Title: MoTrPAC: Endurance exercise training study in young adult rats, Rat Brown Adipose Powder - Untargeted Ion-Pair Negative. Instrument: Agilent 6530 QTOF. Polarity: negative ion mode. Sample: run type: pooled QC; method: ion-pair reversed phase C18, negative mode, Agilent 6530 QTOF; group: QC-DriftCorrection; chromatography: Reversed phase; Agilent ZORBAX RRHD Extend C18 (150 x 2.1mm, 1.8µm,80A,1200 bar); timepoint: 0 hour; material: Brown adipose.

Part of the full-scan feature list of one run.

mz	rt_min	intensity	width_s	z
310.203	0.32	1.3e4	6	1
981.010	1.00	7.1e4	5	-
911.032	1.03	2.0e4	7	-
501.001	1.05	1.3e5	5	-
567.033	1.05	6.6e4	7	-
747.021	1.05	6.5e4	7	1
829.027	1.05	3.5e4	7	1
585.007	1.05	2.6e4	7	-
731.045	1.05	2.5e4	7	1
584.011	1.05	2.2e4	8	-
1009.013	1.05	2.0e4	7	-
667.014	1.05	1.9e4	7	1
846.005	1.05	1.3e4	7	-
405.019	1.05	1.3e4	7	-
709.049	1.05	1.1e4	8	-
922.984	1.05	1.0e4	6	-
494.980	1.07	1.3e4	5	-
936.963	1.07	1.3e4	5	-
854.956	1.07	1.2e4	5	-
1074.915	1.08	2.6e4	8	-
141.023	1.10	2.7e5	8	-
156.997	1.10	5.5e4	8	-
59.016	1.10	4.5e4	12	-
220.119	1.20	8.2e4	3	-
104.036	1.22	1.7e4	3	-
179.056	1.22	1.6e4	5	-
131.046	1.22	1.1e4	3	-
410.128	1.23	1.1e5	3	1
145.062	1.23	7.0e4	4	-
285.113	1.23	3.2e4	4	-
316.117	1.23	2.6e4	4	-
667.231	1.23	2.4e4	3	-
402.165	1.23	1.7e4	3	-
214.049	1.23	1.6e4	4	-
306.167	1.23	1.3e4	3	-
242.080	1.23	1.0e4	5	-
381.110	1.25	9.4e4	5	1
660.157	1.25	5.6e4	3	1
785.172	1.25	4.1e4	3	1
910.186	1.25	3.7e4	3	-
1035.201	1.25	2.9e4	3	-
1160.216	1.25	2.8e4	3	-
1042.274	1.25	1.7e4	3	-
535.142	1.25	1.3e4	3	-
1162.213	1.25	1.2e4	3	-
499.052	1.27	1.9e5	5	1
874.096	1.27	1.6e5	4	1
749.081	1.27	1.5e5	4	1
999.110	1.27	1.2e5	4	1
624.066	1.27	1.1e5	4	1
1124.125	1.27	9.7e4	4	-
1131.196	1.27	4.9e4	4	-
881.166	1.27	4.6e4	4	-
1006.182	1.27	4.0e4	4	-
1133.195	1.27	2.0e4	4	-
964.136	1.27	1.6e4	4	-
1008.180	1.27	1.6e4	4	-
839.121	1.27	1.5e4	4	-
883.165	1.27	1.5e4	5	-
589.093	1.27	1.3e4	4	1
124.008	1.28	3.7e5	7	1
249.022	1.28	2.3e5	6	1
880.150	1.28	7.6e4	3	-
1005.164	1.28	4.6e4	4	-
1130.178	1.28	3.6e4	4	-
79.958	1.28	3.3e4	7	-
374.037	1.28	1.7e4	6	1
630.121	1.30	1.2e5	4	-
505.106	1.30	1.1e5	4	-
886.205	1.30	7.2e4	4	1
755.135	1.30	6.1e4	4	-
637.188	1.30	2.7e4	5	-
762.204	1.30	2.0e4	4	-
507.106	1.30	1.7e4	4	-
364.092	1.30	1.7e4	6	1
1012.233	1.30	1.5e4	3	-
636.176	1.32	8.5e4	4	-
511.161	1.32	7.2e4	4	1
892.259	1.32	4.2e4	4	1
761.190	1.32	3.1e4	3	-
380.092	1.32	2.9e4	4	-
898.314	1.32	2.2e4	4	-
767.245	1.32	1.9e4	4	-
1148.342	1.32	1.3e4	3	-
779.355	1.33	1.2e5	4	1
88.041	1.33	6.2e4	5	1
367.106	1.33	3.4e4	5	-
648.286	1.33	3.2e4	4	1
452.138	1.33	2.4e4	4	-
386.147	1.33	2.3e4	4	-
773.300	1.33	2.1e4	3	1
1172.562	1.33	2.0e4	4	1
517.216	1.33	2.0e4	4	-
427.127	1.33	1.4e4	5	-
387.165	1.33	1.2e4	5	-
392.202	1.33	1.2e4	4	-
255.077	1.33	1.1e4	4	-
130.063	1.35	5.7e4	5	1
851.401	1.35	2.9e4	3	-
595.317	1.35	2.6e4	4	-
